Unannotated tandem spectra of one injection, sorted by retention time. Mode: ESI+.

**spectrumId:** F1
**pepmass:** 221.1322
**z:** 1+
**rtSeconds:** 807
- 56.9730(9)
- 68.9761(3)
- 73.0561(16)
- 74.9511(4)
- 81.0300(3)
- 91.0311(17)
- 93.0331(9)
- 95.0510(6)
- 107.1110(6)
- 121.1100(7)
- 123.1260(3)
- 144.0610(4)
- 145.0141(6)
- 148.9680(100)
- 163.0941(4)
- 167.0070(5)
- 177.0480(7)
- 181.1910(6)
- 195.0781(5)
- 205.2041(5)
- 208.1680(7)
- 209.0300(6)

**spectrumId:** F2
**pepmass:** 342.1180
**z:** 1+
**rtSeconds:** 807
- 57.0110(33)
- 71.0011(15)
- 73.0310(80)
- 81.0740(20)
- 85.0470(27)
- 91.0190(82)
- 91.9850(29)
- 97.1260(26)
- 99.0200(72)
- 100.0651(46)
- 123.0820(16)
- 133.1021(100)
- 144.9781(11)
- 149.9680(24)
- 151.0590(43)
- 201.9521(13)
- 286.1891(12)
- 289.0970(11)
- 307.2100(23)
- 324.2140(31)
- 325.8370(20)
- 326.3201(13)

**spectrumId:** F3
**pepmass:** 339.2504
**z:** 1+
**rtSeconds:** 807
- 56.9920(34)
- 68.9650(18)
- 70.9740(14)
- 81.0840(16)
- 83.0860(18)
- 85.0721(14)
- 95.0510(28)
- 97.1320(33)
- 98.9471(12)
- 110.9880(20)
- 121.0530(22)
- 123.1000(27)
- 133.0910(25)
- 139.0491(12)
- 146.9910(13)
- 177.0451(11)
- 227.1840(12)
- 279.3250(15)
- 281.2810(14)
- 282.9980(41)
- 283.3140(37)
- 321.1700(100)

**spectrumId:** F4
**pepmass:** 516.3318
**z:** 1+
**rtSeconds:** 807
- 56.9481(5)
- 85.0491(41)
- 86.0191(9)
- 100.1170(11)
- 101.0121(12)
- 104.1140(65)
- 121.0460(7)
- 123.0430(10)
- 127.0450(6)
- 133.0371(8)
- 135.0250(24)
- 184.0550(100)
- 281.0741(11)
- 311.2541(5)
- 317.1580(5)
- 322.3050(14)
- 415.2150(27)
- 445.3780(6)
- 480.0851(6)
- 481.3690(11)
- 495.2700(4)
- 498.3270(23)

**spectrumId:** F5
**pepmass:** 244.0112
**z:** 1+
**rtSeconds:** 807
- 54.9281(71)
- 56.9520(6)
- 68.9911(6)
- 72.9530(21)
- 80.9940(5)
- 83.0161(100)
- 84.9921(12)
- 96.9820(5)
- 102.0470(7)
- 111.9601(13)
- 121.0240(6)
- 123.0250(6)
- 132.1131(7)
- 141.1550(5)
- 143.9250(7)
- 159.9151(34)
- 162.0310(5)
- 170.0950(5)
- 180.0300(5)
- 188.0380(15)
- 215.9601(12)
- 226.1991(14)

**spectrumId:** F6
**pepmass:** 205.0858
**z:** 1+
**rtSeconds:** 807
- 56.9510(21)
- 87.9840(10)
- 91.0031(26)
- 108.9120(13)
- 119.0140(13)
- 120.9951(19)
- 122.0330(23)
- 124.0110(19)
- 129.0961(11)
- 132.9801(10)
- 134.1590(15)
- 134.9800(12)
- 136.0340(21)
- 146.0641(13)
- 147.9990(14)
- 149.0650(50)
- 150.0930(100)
- 163.9591(38)
- 165.0570(97)
- 178.0801(19)
- 188.1380(22)
- 191.1000(94)

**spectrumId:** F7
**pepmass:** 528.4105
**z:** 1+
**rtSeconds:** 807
- 56.9940(17)
- 58.9730(15)
- 71.0670(31)
- 82.9591(9)
- 85.0201(41)
- 89.0880(90)
- 102.0780(54)
- 114.0101(12)
- 117.0960(12)
- 118.9880(8)
- 133.0810(100)
- 177.0310(29)
- 229.1401(9)
- 327.2370(12)
- 328.3170(13)
- 371.0020(8)
- 371.3240(8)
- 387.1980(8)
- 439.4451(14)
- 457.1920(10)
- 475.4341(19)
- 511.4080(35)

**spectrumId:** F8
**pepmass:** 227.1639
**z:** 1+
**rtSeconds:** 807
- 54.9540(100)
- 57.0061(6)
- 66.9840(2)
- 69.0500(8)
- 71.0691(3)
- 72.9891(18)
- 80.9640(4)
- 83.0640(48)
- 85.0080(4)
- 95.0620(6)
- 100.0670(2)
- 107.0421(3)
- 109.0461(6)
- 111.0670(2)
- 121.0701(4)
- 123.0770(5)
- 135.1050(2)
- 148.9961(3)
- 151.0550(3)
- 153.1371(2)
- 171.0771(4)
- 209.1620(7)

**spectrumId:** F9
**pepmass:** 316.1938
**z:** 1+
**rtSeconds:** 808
- 54.9270(8)
- 57.0260(14)
- 71.0630(6)
- 85.0081(13)
- 91.0320(5)
- 102.0680(37)
- 122.0040(6)
- 123.0930(19)
- 134.0800(6)
- 138.9700(8)
- 149.0340(6)
- 158.9590(18)
- 176.0790(37)
- 187.0390(12)
- 188.1220(11)
- 202.8981(9)
- 204.1320(6)
- 216.0341(100)
- 227.0390(10)
- 257.1260(6)
- 260.1140(8)
- 298.2480(8)

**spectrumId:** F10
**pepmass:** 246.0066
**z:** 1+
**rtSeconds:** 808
- 54.9990(10)
- 69.0161(42)
- 72.9461(13)
- 83.0531(13)
- 95.1130(11)
- 97.0360(12)
- 99.0680(9)
- 101.0780(8)
- 108.9630(12)
- 111.0141(24)
- 115.0870(100)
- 128.9451(12)
- 140.9901(11)
- 160.0530(12)
- 161.9180(42)
- 172.1441(8)
- 175.0300(8)
- 185.9140(8)
- 204.0380(7)
- 218.0430(25)
- 228.1730(11)
- 229.1670(15)

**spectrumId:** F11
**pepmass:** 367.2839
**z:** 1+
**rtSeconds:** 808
- 58.9470(30)
- 69.0460(28)
- 85.0901(31)
- 97.1120(39)
- 109.0981(27)
- 111.0881(41)
- 121.0141(36)
- 123.0900(45)
- 133.0760(54)
- 139.0031(24)
- 148.9591(24)
- 160.9821(25)
- 196.9821(42)
- 202.0271(26)
- 202.9810(44)
- 226.0970(39)
- 244.0291(78)
- 293.0421(34)
- 311.0961(43)
- 321.2230(34)
- 331.2890(47)
- 349.1910(100)

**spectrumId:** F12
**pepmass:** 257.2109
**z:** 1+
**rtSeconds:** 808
- 55.0030(60)
- 57.0310(96)
- 68.9701(53)
- 70.9450(35)
- 81.0440(25)
- 83.0660(38)
- 95.0580(38)
- 108.0160(100)
- 109.0610(41)
- 121.0370(44)
- 122.0100(45)
- 131.0820(25)
- 133.0470(25)
- 136.0540(59)
- 145.0631(23)
- 159.0511(27)
- 173.0791(30)
- 187.0690(29)
- 199.0610(34)
- 201.1370(52)
- 215.0760(36)
- 239.0801(39)

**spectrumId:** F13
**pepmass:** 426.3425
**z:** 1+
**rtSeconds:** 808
- 56.9420(14)
- 70.9430(21)
- 85.0131(20)
- 89.0301(32)
- 100.0820(11)
- 120.1391(17)
- 123.0580(11)
- 133.1250(43)
- 165.0500(16)
- 176.9810(24)
- 202.1240(26)
- 204.9150(12)
- 210.0031(11)
- 215.2471(14)
- 229.0641(100)
- 271.0530(53)
- 283.1880(14)
- 284.9150(14)
- 308.0260(15)
- 308.9910(12)
- 408.2590(29)
- 409.3560(15)

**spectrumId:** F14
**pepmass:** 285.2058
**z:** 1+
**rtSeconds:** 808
- 54.9491(43)
- 56.9460(79)
- 67.0860(31)
- 71.0170(30)
- 81.0531(44)
- 83.0650(51)
- 84.1180(42)
- 87.8891(42)
- 89.1170(24)
- 95.1220(64)
- 99.0391(100)
- 109.1190(53)
- 123.0970(47)
- 125.0341(28)
- 142.0290(56)
- 144.0170(47)
- 159.9600(60)
- 187.0461(24)
- 211.1911(39)
- 225.1210(35)
- 267.1060(60)
- 268.9370(53)

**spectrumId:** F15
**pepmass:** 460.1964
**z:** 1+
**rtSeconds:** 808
- 119.0080(100)
- 120.1030(58)
- 121.0241(3)
- 133.0860(13)
- 134.0450(9)
- 134.9660(7)
- 148.9910(5)
- 149.9160(3)
- 150.9611(8)
- 167.0681(5)
- 223.1120(3)
- 224.9630(4)
- 226.0400(3)
- 226.9160(5)
- 227.2370(4)
- 239.1210(4)
- 240.1051(3)
- 292.8950(6)
- 293.2440(4)
- 348.9200(9)
- 349.2300(7)
- 405.1650(10)

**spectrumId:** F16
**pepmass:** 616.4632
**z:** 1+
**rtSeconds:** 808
- 71.0920(34)
- 83.1000(20)
- 85.1120(46)
- 86.9730(8)
- 89.0871(100)
- 109.0050(6)
- 117.0730(11)
- 133.0401(91)
- 135.0511(12)
- 141.1871(9)
- 177.1591(36)
- 227.1400(6)
- 255.3070(6)
- 264.9710(6)
- 273.1971(12)
- 310.9791(6)
- 399.2670(6)
- 415.1230(8)
- 427.2110(11)
- 556.1500(6)
- 598.2280(18)
- 599.4640(15)

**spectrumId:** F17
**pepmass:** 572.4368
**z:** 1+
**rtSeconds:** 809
- 71.0210(44)
- 72.9440(7)
- 80.9630(7)
- 85.0210(49)
- 89.1011(100)
- 99.0990(6)
- 117.0661(14)
- 133.0410(93)
- 141.1600(8)
- 142.0681(8)
- 177.0670(35)
- 184.1511(6)
- 221.2601(12)
- 234.0250(6)
- 265.0810(6)
- 273.0230(6)
- 338.0580(6)
- 375.1400(7)
- 383.2400(32)
- 415.2010(12)
- 456.3521(7)
- 555.3051(21)

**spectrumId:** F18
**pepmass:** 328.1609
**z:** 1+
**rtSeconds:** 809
- 57.0551(18)
- 69.0140(8)
- 73.0530(9)
- 83.0760(7)
- 91.0160(9)
- 95.1131(9)
- 99.0610(20)
- 111.1020(6)
- 123.0950(11)
- 142.9000(7)
- 149.0491(5)
- 154.0251(5)
- 195.0561(7)
- 202.0551(14)
- 221.0170(86)
- 225.0820(48)
- 226.9560(11)
- 233.9490(6)
- 239.0401(100)
- 268.2500(5)
- 293.0480(9)
- 310.1260(7)

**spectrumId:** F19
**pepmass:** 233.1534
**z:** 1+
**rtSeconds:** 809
- 54.9000(27)
- 56.9450(54)
- 58.9640(20)
- 69.0190(25)
- 91.1200(17)
- 92.9730(20)
- 95.1120(29)
- 104.9791(16)
- 107.0900(42)
- 109.1330(22)
- 121.0810(39)
- 123.1060(27)
- 135.0750(28)
- 145.0110(16)
- 149.0850(27)
- 163.0881(21)
- 172.9721(22)
- 177.0950(40)
- 191.0830(16)
- 205.0680(21)
- 215.0930(32)
- 218.1410(100)

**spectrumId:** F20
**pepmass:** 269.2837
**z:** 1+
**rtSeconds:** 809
- 54.9061(32)
- 56.9921(16)
- 69.0591(26)
- 71.0551(8)
- 81.0070(13)
- 82.9810(13)
- 85.0550(8)
- 95.1241(16)
- 97.0711(9)
- 99.0611(100)
- 107.0390(7)
- 111.1110(8)
- 121.0360(9)
- 123.1090(18)
- 126.9810(5)
- 135.1810(7)
- 137.1071(13)
- 149.0130(9)
- 163.0530(6)
- 191.2010(5)
- 209.1280(6)
- 251.0840(7)

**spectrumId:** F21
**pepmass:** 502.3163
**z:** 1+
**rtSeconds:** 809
- 67.0561(3)
- 70.9541(3)
- 74.0970(3)
- 88.1251(100)
- 102.0681(5)
- 109.0871(4)
- 119.0540(33)
- 125.0800(3)
- 135.1510(7)
- 164.1870(4)
- 200.9700(3)
- 202.1340(3)
- 237.1910(3)
- 243.1270(3)
- 258.1701(3)
- 361.1120(5)
- 402.1771(4)
- 431.2500(3)
- 442.1891(5)
- 449.1550(3)
- 466.3521(3)
- 484.4010(4)

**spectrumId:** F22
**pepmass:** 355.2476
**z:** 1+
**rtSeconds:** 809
- 72.9540(13)
- 81.0310(2)
- 91.0591(38)
- 93.0440(2)
- 95.1230(3)
- 105.1040(2)
- 109.1380(4)
- 111.0290(2)
- 119.1230(100)
- 123.0210(3)
- 127.1420(2)
- 133.0690(4)
- 135.0860(3)
- 149.0451(2)
- 165.0030(2)
- 199.0701(2)
- 249.1131(2)
- 269.0110(6)
- 284.9590(31)
- 298.9980(2)
- 303.0080(12)
- 337.1140(5)

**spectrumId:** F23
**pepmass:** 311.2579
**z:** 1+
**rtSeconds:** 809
- 56.9240(13)
- 69.0660(7)
- 70.9951(4)
- 72.9931(16)
- 81.0110(5)
- 83.0541(6)
- 91.0011(19)
- 95.0200(4)
- 97.0770(5)
- 109.0250(4)
- 111.1150(6)
- 121.0470(4)
- 123.0480(7)
- 136.9400(4)
- 209.0450(4)
- 221.1480(66)
- 225.0170(39)
- 226.9470(6)
- 239.0231(100)
- 251.1260(6)
- 275.2630(4)
- 293.1310(9)

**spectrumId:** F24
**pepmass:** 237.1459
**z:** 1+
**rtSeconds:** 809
- 56.9891(100)
- 58.9090(34)
- 69.0171(35)
- 81.1120(31)
- 83.0870(66)
- 95.0400(55)
- 105.0751(36)
- 107.0900(36)
- 109.0890(29)
- 121.0950(47)
- 123.0600(32)
- 133.1660(51)
- 134.9980(47)
- 139.1330(28)
- 149.1241(31)
- 163.0410(29)
- 177.0220(27)
- 181.0600(74)
- 191.0810(36)
- 195.0930(49)
- 219.2021(57)
- 220.0650(53)

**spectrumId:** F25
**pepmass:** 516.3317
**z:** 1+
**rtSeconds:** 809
- 72.9991(16)
- 81.0010(18)
- 85.0500(13)
- 102.0980(100)
- 104.0721(29)
- 118.9830(30)
- 123.0010(30)
- 135.0461(10)
- 183.9980(35)
- 202.0780(26)
- 216.1050(13)
- 221.0990(29)
- 225.0130(26)
- 227.0310(15)
- 238.8410(10)
- 239.1730(24)
- 285.3560(16)
- 331.1091(16)
- 446.0001(11)
- 450.4930(14)
- 485.1910(12)
- 499.2640(14)

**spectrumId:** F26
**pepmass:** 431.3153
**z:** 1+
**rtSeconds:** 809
- 68.9580(13)
- 73.0620(14)
- 80.9250(11)
- 90.9870(15)
- 97.0540(14)
- 99.0861(10)
- 109.0700(12)
- 119.1280(32)
- 133.0560(100)
- 133.9651(18)
- 135.1050(22)
- 141.1431(10)
- 149.0540(10)
- 177.1961(12)
- 216.1130(14)
- 216.8700(10)
- 342.9890(13)
- 358.9821(10)
- 360.9720(38)
- 367.3230(17)
- 395.3040(25)
- 413.2171(13)

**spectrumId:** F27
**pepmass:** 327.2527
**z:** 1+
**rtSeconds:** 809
- 57.0590(12)
- 66.9570(6)
- 83.0711(6)
- 85.0740(9)
- 95.1110(11)
- 98.9280(100)
- 109.0930(9)
- 121.0620(7)
- 123.0900(11)
- 137.1500(7)
- 152.9850(18)
- 171.0950(6)
- 174.9530(23)
- 215.0390(10)
- 229.1090(13)
- 233.1130(32)
- 250.8870(12)
- 251.2281(6)
- 271.1591(7)
- 291.1260(6)
- 308.8920(7)
- 309.2150(12)

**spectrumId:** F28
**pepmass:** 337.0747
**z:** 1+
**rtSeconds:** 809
- 56.9120(23)
- 59.0620(35)
- 69.0251(25)
- 80.9880(41)
- 84.0591(67)
- 84.9740(23)
- 95.1280(37)
- 96.9640(16)
- 101.0090(55)
- 102.0750(20)
- 107.1280(16)
- 123.1211(54)
- 143.1080(70)
- 144.9930(52)
- 184.0520(24)
- 193.2011(22)
- 202.0650(100)
- 215.9640(25)
- 256.1421(18)
- 285.1431(28)
- 303.2990(35)
- 319.8700(16)

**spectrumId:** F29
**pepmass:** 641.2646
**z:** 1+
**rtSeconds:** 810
- 83.0410(10)
- 181.0620(9)
- 255.0181(27)
- 313.1110(37)
- 330.9071(9)
- 337.1250(17)
- 355.1210(8)
- 369.2240(66)
- 391.1830(7)
- 393.1620(34)
- 411.1471(13)
- 420.9800(7)
- 449.1400(21)
- 467.2721(8)
- 471.0330(7)
- 511.1190(7)
- 541.5051(7)
- 567.2081(67)
- 585.1920(28)
- 599.2240(9)
- 623.2400(100)
- 624.3101(11)

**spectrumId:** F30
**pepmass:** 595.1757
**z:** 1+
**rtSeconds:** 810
- 61.9891(17)
- 118.9691(100)
- 119.9871(23)
- 120.9640(65)
- 133.0621(80)
- 134.0880(30)
- 135.0621(27)
- 149.0980(27)
- 201.9720(19)
- 213.0311(80)
- 220.9770(27)
- 356.8891(33)
- 360.8610(18)
- 409.1151(84)
- 426.9510(17)
- 501.0390(37)
- 502.2570(39)
- 533.5830(23)
- 534.0740(37)
- 549.3881(27)
- 577.3900(68)
- 578.1321(29)

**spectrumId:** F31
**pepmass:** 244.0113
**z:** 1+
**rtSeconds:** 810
- 54.9820(100)
- 55.9590(43)
- 68.9440(24)
- 81.1031(54)
- 83.0830(64)
- 83.9741(65)
- 95.1220(40)
- 98.9811(73)
- 107.0310(29)
- 121.0760(42)
- 123.1060(30)
- 128.9980(32)
- 133.0341(51)
- 145.0350(66)
- 149.1730(24)
- 161.0480(79)
- 162.9150(63)
- 171.0540(51)
- 175.0670(26)
- 189.0690(89)
- 217.0521(49)
- 227.0980(84)

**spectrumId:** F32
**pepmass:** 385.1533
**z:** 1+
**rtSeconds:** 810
- 72.9530(19)
- 83.0161(14)
- 91.0540(15)
- 98.9201(12)
- 149.0581(17)
- 150.9410(13)
- 162.0321(24)
- 167.0671(21)
- 173.8510(13)
- 174.9051(14)
- 220.9881(25)
- 222.0070(17)
- 223.0411(24)
- 224.9530(56)
- 226.0650(32)
- 227.0500(100)
- 239.0900(20)
- 241.1180(35)
- 245.8710(21)
- 275.2010(13)
- 300.8850(30)
- 331.1220(62)

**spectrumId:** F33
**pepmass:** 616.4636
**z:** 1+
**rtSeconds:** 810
- 73.0090(14)
- 80.9781(17)
- 83.1130(19)
- 85.0741(63)
- 87.0770(21)
- 89.1161(59)
- 117.0771(17)
- 120.9720(14)
- 133.0980(100)
- 133.8520(16)
- 177.1701(28)
- 178.1861(33)
- 251.0641(16)
- 273.2031(18)
- 309.1211(19)
- 311.1370(13)
- 359.1510(14)
- 437.2691(27)
- 459.3070(20)
- 581.3141(19)
- 599.2790(15)
- 600.4410(29)

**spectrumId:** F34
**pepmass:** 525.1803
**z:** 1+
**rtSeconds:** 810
- 56.9150(2)
- 82.9600(3)
- 123.0261(2)
- 184.1011(2)
- 237.1790(2)
- 239.0620(6)
- 259.2570(2)
- 293.1371(2)
- 337.0601(12)
- 343.2161(2)
- 409.2991(2)
- 413.0280(34)
- 451.9790(5)
- 453.4751(3)
- 465.2191(3)
- 469.0840(100)
- 469.7460(4)
- 479.2141(3)
- 489.3500(3)
- 497.2511(3)
- 507.0890(3)
- 507.4250(5)

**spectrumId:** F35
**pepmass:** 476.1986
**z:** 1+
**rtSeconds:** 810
- 102.1320(32)
- 119.0591(100)
- 120.0850(69)
- 123.0661(52)
- 132.9860(29)
- 166.9830(23)
- 184.1110(32)
- 202.1820(86)
- 203.1081(41)
- 221.0720(23)
- 224.9500(23)
- 240.0820(47)
- 241.0890(26)
- 284.0520(23)
- 285.1950(31)
- 298.1671(25)
- 301.0550(29)
- 302.0360(34)
- 372.1820(51)
- 385.2850(44)
- 412.6650(25)
- 461.3900(37)

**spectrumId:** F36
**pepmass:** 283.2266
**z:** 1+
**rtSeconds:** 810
- 54.9810(12)
- 57.0171(2)
- 69.0130(1)
- 83.1070(1)
- 88.0820(36)
- 95.0930(1)
- 142.0381(100)
- 265.2040(1)

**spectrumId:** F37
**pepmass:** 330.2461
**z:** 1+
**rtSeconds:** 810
- 56.9780(11)
- 67.0130(64)
- 81.0340(15)
- 83.0550(9)
- 91.0160(100)
- 94.9880(46)
- 96.9960(14)
- 98.9680(21)
- 109.0720(21)
- 113.0691(67)
- 123.0360(15)
- 130.9540(21)
- 135.0381(9)
- 141.0840(8)
- 148.9820(68)
- 165.0370(10)
- 193.1491(13)
- 223.0471(14)
- 241.0750(20)
- 277.0970(13)
- 295.2980(12)
- 313.0880(13)

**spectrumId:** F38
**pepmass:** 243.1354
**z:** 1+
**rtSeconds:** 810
- 54.9310(34)
- 57.0210(44)
- 61.9130(17)
- 67.0100(19)
- 69.0041(17)
- 81.0440(43)
- 85.1061(14)
- 94.9980(38)
- 102.0881(100)
- 105.0100(19)
- 107.0920(14)
- 109.0830(19)
- 113.1030(22)
- 123.0920(44)
- 143.0190(21)
- 145.1071(35)
- 159.0120(16)
- 173.0710(13)
- 187.0100(15)
- 197.1770(18)
- 201.2450(18)
- 202.0560(38)

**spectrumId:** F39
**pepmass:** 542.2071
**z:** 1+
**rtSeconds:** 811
- 85.0810(4)
- 89.0201(12)
- 119.1261(3)
- 123.1021(4)
- 124.9330(4)
- 133.0110(14)
- 177.1650(3)
- 184.0940(3)
- 195.1681(4)
- 196.0560(3)
- 327.0790(10)
- 336.7900(3)
- 413.0380(12)
- 420.2350(3)
- 435.0380(2)
- 458.5430(2)
- 469.1520(100)
- 471.4670(4)
- 483.2580(5)
- 489.3750(5)
- 489.7550(3)
- 525.1461(30)

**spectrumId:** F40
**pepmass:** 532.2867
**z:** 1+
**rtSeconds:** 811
- 69.0471(12)
- 81.0010(11)
- 83.0100(17)
- 83.9890(17)
- 100.0661(100)
- 119.0221(33)
- 121.0851(9)
- 122.0560(10)
- 123.1040(59)
- 125.0830(22)
- 137.0150(11)
- 152.0121(11)
- 159.0400(40)
- 170.1490(10)
- 202.1101(16)
- 284.7350(16)
- 341.2780(10)
- 395.3270(20)
- 479.2570(9)
- 486.3611(12)
- 497.0700(8)
- 514.3641(15)

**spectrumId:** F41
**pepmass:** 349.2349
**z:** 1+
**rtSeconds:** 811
- 80.9960(19)
- 95.0380(27)
- 97.1290(11)
- 98.9500(16)
- 107.0370(11)
- 112.9950(10)
- 123.0460(17)
- 132.9831(12)
- 135.0990(11)
- 145.1160(14)
- 146.9820(100)
- 149.0711(28)
- 175.0491(19)
- 184.0300(11)
- 219.1420(10)
- 247.0411(10)
- 250.9640(28)
- 285.2241(10)
- 291.2090(15)
- 293.0161(46)
- 303.1561(12)
- 331.2031(39)

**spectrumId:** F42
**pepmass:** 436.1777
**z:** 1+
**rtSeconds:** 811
- 91.0010(1)
- 99.1271(2)
- 119.0620(100)
- 120.0230(59)
- 121.0141(2)
- 127.0560(1)
- 135.0881(1)

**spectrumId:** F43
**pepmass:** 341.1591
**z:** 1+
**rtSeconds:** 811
- 56.9100(11)
- 70.9190(6)
- 73.0340(100)
- 80.9970(7)
- 91.0360(90)
- 95.0600(6)
- 97.0591(6)
- 99.0640(92)
- 109.0010(6)
- 123.0040(6)
- 133.0471(6)
- 137.0620(5)
- 159.0461(6)
- 176.9401(5)
- 225.0531(7)
- 229.1000(12)
- 253.1140(10)
- 267.0930(6)
- 285.0260(15)
- 299.1850(7)
- 323.1300(12)
- 325.0500(29)

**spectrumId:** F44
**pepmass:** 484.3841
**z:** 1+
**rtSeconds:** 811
- 57.0170(22)
- 71.0270(29)
- 81.0600(24)
- 84.1200(15)
- 85.0240(25)
- 89.0500(79)
- 102.1090(27)
- 123.1131(42)
- 124.1000(16)
- 133.1191(100)
- 177.0820(35)
- 184.0480(32)
- 202.0990(39)
- 202.9920(14)
- 216.0860(40)
- 284.8990(28)
- 285.3070(54)
- 327.1280(34)
- 392.4590(16)
- 412.9180(43)
- 451.2170(18)
- 467.4431(30)

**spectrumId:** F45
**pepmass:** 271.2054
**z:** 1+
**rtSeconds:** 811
- 54.9960(28)
- 56.9460(100)
- 66.9501(23)
- 68.9680(37)
- 71.0661(52)
- 81.0880(53)
- 83.1021(53)
- 85.0440(39)
- 98.9850(24)
- 106.9971(21)
- 109.0730(76)
- 111.1390(23)
- 113.1200(21)
- 121.0380(28)
- 123.0691(30)
- 137.1370(24)
- 142.0970(32)
- 147.1090(20)
- 151.0420(22)
- 197.1730(25)
- 215.2320(23)
- 253.1190(33)

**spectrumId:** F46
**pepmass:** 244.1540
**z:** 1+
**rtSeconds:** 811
- 54.9520(82)
- 56.9400(8)
- 73.0360(31)
- 81.0260(9)
- 83.0270(100)
- 84.9220(15)
- 95.0231(8)
- 109.0800(7)
- 112.0310(18)
- 113.9781(10)
- 121.1050(6)
- 129.9670(9)
- 132.1270(7)
- 157.9450(8)
- 159.9190(50)
- 162.0030(7)
- 169.9200(8)
- 180.0981(8)
- 188.0130(19)
- 216.0511(22)
- 226.1540(22)
- 233.9430(6)

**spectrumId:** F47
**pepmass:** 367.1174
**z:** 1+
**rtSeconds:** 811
- 56.9940(28)
- 58.9400(44)
- 84.9721(17)
- 95.0291(29)
- 109.0570(28)
- 120.9931(24)
- 123.0720(35)
- 133.1720(100)
- 136.9781(26)
- 197.0731(50)
- 203.0530(65)
- 225.9350(47)
- 243.0851(21)
- 243.9371(93)
- 293.0700(20)
- 303.2821(19)
- 307.1450(16)
- 309.1041(16)
- 311.0870(23)
- 321.2620(20)
- 331.2060(35)
- 349.2300(44)

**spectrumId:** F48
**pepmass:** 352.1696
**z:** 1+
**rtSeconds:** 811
- 56.9400(7)
- 59.0340(3)
- 71.0070(6)
- 81.0450(6)
- 84.0061(3)
- 85.1071(6)
- 89.0201(6)
- 99.0220(100)
- 101.0330(5)
- 114.9640(4)
- 123.1610(13)
- 124.0600(21)
- 133.0611(4)
- 138.0441(71)
- 159.1490(4)
- 164.0260(3)
- 195.1421(7)
- 202.1111(6)
- 282.0700(3)
- 292.1551(3)
- 334.2770(4)
- 335.1460(4)

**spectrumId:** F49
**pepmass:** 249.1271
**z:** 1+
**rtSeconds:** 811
- 57.0690(49)
- 81.0080(12)
- 95.0510(11)
- 105.0320(15)
- 118.0870(17)
- 119.0880(10)
- 121.0590(11)
- 123.0540(9)
- 133.0990(17)
- 137.0000(18)
- 143.0870(11)
- 147.0870(12)
- 149.0671(11)
- 161.1190(41)
- 175.1030(9)
- 189.0421(9)
- 193.1310(100)
- 203.0660(10)
- 207.0080(15)
- 221.1280(10)
- 231.1050(18)
- 234.0350(22)

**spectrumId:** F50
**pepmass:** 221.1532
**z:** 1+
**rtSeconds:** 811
- 56.9430(27)
- 57.9700(12)
- 73.0191(41)
- 73.9720(19)
- 91.0490(100)
- 92.0601(63)
- 95.0770(6)
- 105.0080(16)
- 105.9690(16)
- 129.0400(11)
- 136.9160(5)
- 138.0500(12)
- 143.0410(50)
- 144.0491(95)
- 162.0080(15)
- 165.9581(25)
- 176.0640(9)
- 179.1370(6)
- 180.0670(30)
- 194.0700(8)
- 203.9720(7)
- 207.1670(5)

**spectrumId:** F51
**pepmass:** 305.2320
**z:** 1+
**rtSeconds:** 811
- 56.9890(13)
- 69.0491(9)
- 80.9990(12)
- 85.0520(11)
- 95.0260(16)
- 107.0940(9)
- 109.0680(19)
- 121.1210(12)
- 123.0300(16)
- 135.0081(22)
- 137.0281(9)
- 149.0840(9)
- 163.9550(83)
- 164.9250(19)
- 199.1430(100)
- 227.1190(12)
- 231.1230(9)
- 241.1320(10)
- 245.1950(12)
- 259.1770(27)
- 269.1330(11)
- 287.2141(20)

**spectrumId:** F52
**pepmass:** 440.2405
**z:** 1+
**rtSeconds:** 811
- 56.9611(11)
- 71.0440(21)
- 85.0651(75)
- 89.0581(100)
- 97.1161(15)
- 101.1121(10)
- 115.0561(11)
- 119.0281(27)
- 121.0540(12)
- 123.0621(13)
- 133.1070(81)
- 164.0290(92)
- 177.2110(17)
- 184.0621(12)
- 202.1031(10)
- 210.1000(15)
- 273.1801(13)
- 283.2150(38)
- 299.2510(14)
- 405.3831(19)
- 422.7410(10)
- 423.4010(36)

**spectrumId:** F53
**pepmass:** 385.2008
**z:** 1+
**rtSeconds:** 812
- 72.9910(14)
- 91.0160(15)
- 99.0760(14)
- 102.0740(5)
- 119.0780(27)
- 123.1130(4)
- 133.0331(13)
- 149.0390(15)
- 159.9830(3)
- 167.0460(17)
- 202.0660(5)
- 221.0800(34)
- 225.0491(100)
- 227.0511(15)
- 229.0540(3)
- 239.0280(45)
- 281.1590(5)
- 295.2060(12)
- 299.0210(19)
- 312.8241(2)
- 313.2500(3)
- 367.2161(3)

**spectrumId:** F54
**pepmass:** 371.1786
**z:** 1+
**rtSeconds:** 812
- 55.0091(5)
- 57.0100(19)
- 71.0530(25)
- 72.9570(50)
- 83.1070(5)
- 84.9591(8)
- 91.0421(46)
- 101.0400(43)
- 111.0780(78)
- 128.9980(100)
- 137.0890(4)
- 147.0430(38)
- 149.0430(16)
- 151.0700(10)
- 167.0240(13)
- 168.9230(10)
- 268.9661(14)
- 283.0110(6)
- 285.0391(79)
- 299.0740(12)
- 301.0400(16)
- 355.0010(25)

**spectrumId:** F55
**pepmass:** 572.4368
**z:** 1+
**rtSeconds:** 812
- 70.9410(25)
- 83.0911(13)
- 85.0690(38)
- 85.9600(10)
- 89.0001(100)
- 89.9731(19)
- 119.0201(17)
- 133.0620(69)
- 134.0970(22)
- 176.8771(17)
- 177.1890(24)
- 186.9650(13)
- 210.8450(11)
- 285.1420(18)
- 291.1400(13)
- 301.1781(13)
- 378.2370(10)
- 384.3620(19)
- 485.3210(15)
- 537.3080(15)
- 542.5680(12)
- 555.3120(28)

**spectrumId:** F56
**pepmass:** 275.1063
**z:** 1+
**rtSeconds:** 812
- 56.9250(3)
- 68.9481(2)
- 85.0221(6)
- 93.0530(2)
- 95.0070(8)
- 104.9990(100)
- 109.0561(5)
- 121.0710(3)
- 135.0041(3)
- 145.0590(2)
- 147.1531(2)
- 149.0870(3)
- 158.9690(3)
- 164.9640(3)
- 172.9900(4)
- 175.0370(3)
- 187.1240(2)
- 197.0201(67)
- 201.0930(6)
- 217.1690(2)
- 219.1290(4)
- 257.1480(12)

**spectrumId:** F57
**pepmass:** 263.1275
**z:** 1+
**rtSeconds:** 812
- 57.0140(32)
- 66.9830(17)
- 69.0390(24)
- 71.0150(16)
- 81.0270(31)
- 83.0561(23)
- 95.0240(69)
- 97.0440(17)
- 105.0020(21)
- 107.0711(31)
- 121.1121(31)
- 123.0130(23)
- 132.9950(100)
- 135.0811(20)
- 137.0211(18)
- 144.8981(19)
- 147.0570(24)
- 161.0550(26)
- 165.1090(32)
- 217.1671(18)
- 220.9851(16)
- 245.2601(31)

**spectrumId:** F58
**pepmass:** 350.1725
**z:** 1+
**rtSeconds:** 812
- 55.9660(3)
- 56.9510(2)
- 74.0480(2)
- 80.9891(2)
- 99.0620(2)
- 114.9981(2)
- 123.1011(10)
- 124.1411(31)
- 133.0270(6)
- 136.0350(100)
- 142.0851(3)
- 143.0191(5)
- 148.1500(1)
- 161.9271(3)
- 171.0830(14)
- 177.0980(2)
- 201.9561(2)
- 209.0910(2)
- 218.0991(2)
- 228.1180(1)
- 256.1611(4)
- 332.1581(2)

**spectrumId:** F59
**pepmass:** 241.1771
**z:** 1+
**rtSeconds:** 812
- 54.9720(95)
- 67.0211(56)
- 68.9610(100)
- 70.9041(47)
- 80.9750(54)
- 83.1020(81)
- 93.0640(39)
- 95.0960(90)
- 97.1240(66)
- 105.0810(36)
- 109.1150(58)
- 111.0700(29)
- 121.1360(62)
- 123.0471(55)
- 125.1220(32)
- 135.0460(39)
- 149.0160(37)
- 171.0921(31)
- 185.1600(58)
- 198.8861(40)
- 213.0171(36)
- 223.1140(91)

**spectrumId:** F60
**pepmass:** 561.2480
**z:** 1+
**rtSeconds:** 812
- 80.9830(2)
- 104.9960(2)
- 110.9890(4)
- 119.1220(14)
- 121.0530(2)
- 133.0271(100)
- 161.0751(1)
- 235.2191(2)
- 243.2530(4)
- 261.0751(2)
- 278.9310(2)
- 296.0611(1)
- 312.7291(2)
- 343.0861(1)
- 385.4520(2)
- 392.2190(1)
- 411.1220(7)
- 427.3880(1)
- 447.2061(1)
- 501.2260(2)
- 526.2330(2)
- 543.3431(5)

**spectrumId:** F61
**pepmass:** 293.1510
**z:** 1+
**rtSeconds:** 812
- 56.9830(4)
- 58.9190(2)
- 81.0330(2)
- 83.0741(2)
- 95.0660(3)
- 101.0691(13)
- 109.0390(2)
- 121.0240(2)
- 122.9710(100)
- 135.1011(2)
- 148.9330(8)
- 181.1091(5)
- 191.1290(2)
- 193.0111(2)
- 197.1190(15)
- 202.1450(2)
- 209.1310(4)
- 219.1760(2)
- 233.1160(3)
- 237.0810(5)
- 247.0620(2)
- 275.1281(2)

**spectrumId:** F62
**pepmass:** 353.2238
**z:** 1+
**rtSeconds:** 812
- 56.9900(5)
- 69.0620(4)
- 83.0520(3)
- 95.0650(3)
- 98.9780(10)
- 99.9030(4)
- 109.0541(4)
- 119.0780(20)
- 121.0591(5)
- 123.0810(5)
- 133.0400(3)
- 135.1170(3)
- 137.0440(3)
- 138.0020(6)
- 138.9961(4)
- 173.0961(3)
- 195.2020(3)
- 241.0520(10)
- 275.2921(3)
- 293.0870(6)
- 297.1551(100)
- 335.2460(16)

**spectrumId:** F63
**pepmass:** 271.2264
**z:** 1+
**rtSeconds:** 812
- 55.0120(31)
- 56.9901(100)
- 57.9470(76)
- 68.9990(57)
- 71.0440(62)
- 81.0171(47)
- 82.0910(29)
- 82.9860(28)
- 85.0250(68)
- 95.0940(41)
- 107.0590(30)
- 108.9960(62)
- 123.1410(39)
- 124.0451(33)
- 136.0651(29)
- 152.0580(32)
- 153.0591(44)
- 163.0870(29)
- 174.1100(30)
- 194.0891(46)
- 244.1620(30)
- 254.1871(71)

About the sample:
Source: Homo sapiens
Mass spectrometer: Orbitrap Eclipse
Method: MS/MS in quadrupole linear ion trap
Material: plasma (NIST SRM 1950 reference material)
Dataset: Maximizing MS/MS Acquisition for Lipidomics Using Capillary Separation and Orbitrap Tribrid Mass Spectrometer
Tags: lipidomics, nanoLC, tribrid instrument
MassIVE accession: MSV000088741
